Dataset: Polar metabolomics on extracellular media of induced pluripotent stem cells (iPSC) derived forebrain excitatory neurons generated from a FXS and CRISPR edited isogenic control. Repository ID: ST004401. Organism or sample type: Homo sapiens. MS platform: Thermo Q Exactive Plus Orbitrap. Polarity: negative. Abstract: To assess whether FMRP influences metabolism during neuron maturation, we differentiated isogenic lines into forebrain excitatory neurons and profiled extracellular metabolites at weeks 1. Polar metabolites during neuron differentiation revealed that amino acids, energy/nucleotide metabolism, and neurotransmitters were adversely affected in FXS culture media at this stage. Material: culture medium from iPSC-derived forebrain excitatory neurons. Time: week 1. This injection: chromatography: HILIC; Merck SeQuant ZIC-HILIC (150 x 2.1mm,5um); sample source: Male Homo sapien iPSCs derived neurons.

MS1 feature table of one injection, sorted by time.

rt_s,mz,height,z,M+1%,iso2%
177,155.045,6.2e4,-,-,-
177,139.061,5.7e4,-,-,-
177,257.079,5.1e4,-,-,-
177,273.111,4.9e4,-,-,-
177,188.065,3.8e4,-,-,-
177,269.080,3.2e4,-,-,-
179,100.039,2.3e5,-,-,-
179,115.014,1.6e5,-,-,-
179,127.050,1.4e5,-,-,-
179,115.050,1.4e5,-,-,-
179,76.987,9.4e4,-,-,-
179,141.030,9.1e4,-,-,-
179,73.016,8.0e4,-,-,-
179,112.050,7.0e4,-,-,-
179,84.044,6.2e4,-,-,-
179,125.071,4.9e4,-,-,-
179,145.059,4.9e4,-,-,-
179,106.005,4.5e4,-,-,-
179,226.092,4.4e4,-,-,-
180,119.035,1.0e5,-,-,-
182,172.070,1.5e5,-,-,-
182,251.105,1.3e5,-,-,-
182,117.045,1.1e5,-,-,-
182,121.059,1.0e5,-,-,-
182,215.057,8.5e4,-,-,-
182,178.073,8.3e4,-,-,-
182,123.066,7.6e4,-,-,-
182,186.067,6.7e4,-,-,-
182,160.087,6.2e4,-,-,-
182,129.045,6.2e4,-,-,-
182,188.082,6.0e4,-,-,-
182,190.081,5.6e4,-,-,-
182,255.088,5.3e4,-,-,-
182,250.085,4.9e4,-,-,-
182,214.092,4.5e4,-,-,-
182,206.068,4.5e4,-,-,-
182,167.045,4.5e4,-,-,-
182,152.057,4.2e4,-,-,-
182,71.012,4.1e4,-,-,-
182,151.014,3.6e4,-,-,-
182,160.014,3.6e4,-,-,-
182,232.120,3.2e4,-,-,-
183,195.067,1.0e5,-,-,-
183,92.013,7.1e4,-,-,-
183,124.062,6.6e4,-,-,-
183,141.020,6.5e4,-,-,-
183,103.998,5.7e4,-,-,-
183,134.059,5.4e4,-,-,-
183,158.081,5.1e4,-,-,-
183,159.055,4.6e4,-,-,-
183,228.052,3.7e4,-,-,-
183,228.100,3.6e4,-,-,-
183,250.094,3.1e4,-,-,-
184,134.894,9.5e4,-,-,-
184,421.073,6.8e4,-,-,-
184,132.048,5.7e4,-,-,-
185,398.122,4.8e4,-,-,-
186,101.023,8.3e4,-,-,-
186,211.097,5.3e4,-,-,-
186,128.071,4.7e4,-,-,-
186,124.059,3.7e4,-,-,-
187,143.070,6.4e4,-,-,-
187,166.017,5.8e4,-,-,-
187,72.008,5.6e4,-,-,-
187,161.035,3.5e4,-,-,-
189,192.041,3.1e4,-,-,-
190,534.107,6.1e4,1,24,-
190,157.086,5.1e4,-,-,-
190,165.018,4.6e4,-,-,-
190,103.998,3.6e4,-,-,-
190,167.045,3.5e4,-,-,-
192,84.044,5.6e4,-,-,-
193,752.145,1.3e5,1,37,-
193,149.071,6.2e4,-,-,-
193,112.003,4.1e4,-,-,-
193,353.072,3.7e4,-,-,-
195,176.020,2.2e5,-,-,-
195,355.055,1.5e5,1,17,-
195,238.109,1.1e5,1,6,-
195,79.956,1.0e5,-,-,-
195,208.062,5.7e4,-,-,-
195,774.126,5.3e4,-,-,-
195,356.048,5.3e4,-,-,-
195,155.045,4.6e4,-,-,-
196,147.030,2.2e5,-,-,-
196,199.073,2.1e5,-,-,-
196,151.061,1.7e5,-,-,-
196,126.939,1.1e5,-,-,-
196,174.041,8.6e4,-,-,-
196,109.051,6.9e4,-,-,-
196,188.082,6.5e4,-,-,-
196,268.096,6.1e4,-,-,-
196,235.074,5.8e4,-,-,-
196,231.088,5.7e4,-,-,-
196,173.065,4.2e4,-,-,-
196,308.127,3.9e4,-,-,-
196,125.054,3.7e4,-,-,-
196,225.053,3.6e4,-,-,-
196,229.120,3.6e4,-,-,-
196,221.068,3.4e4,-,-,-
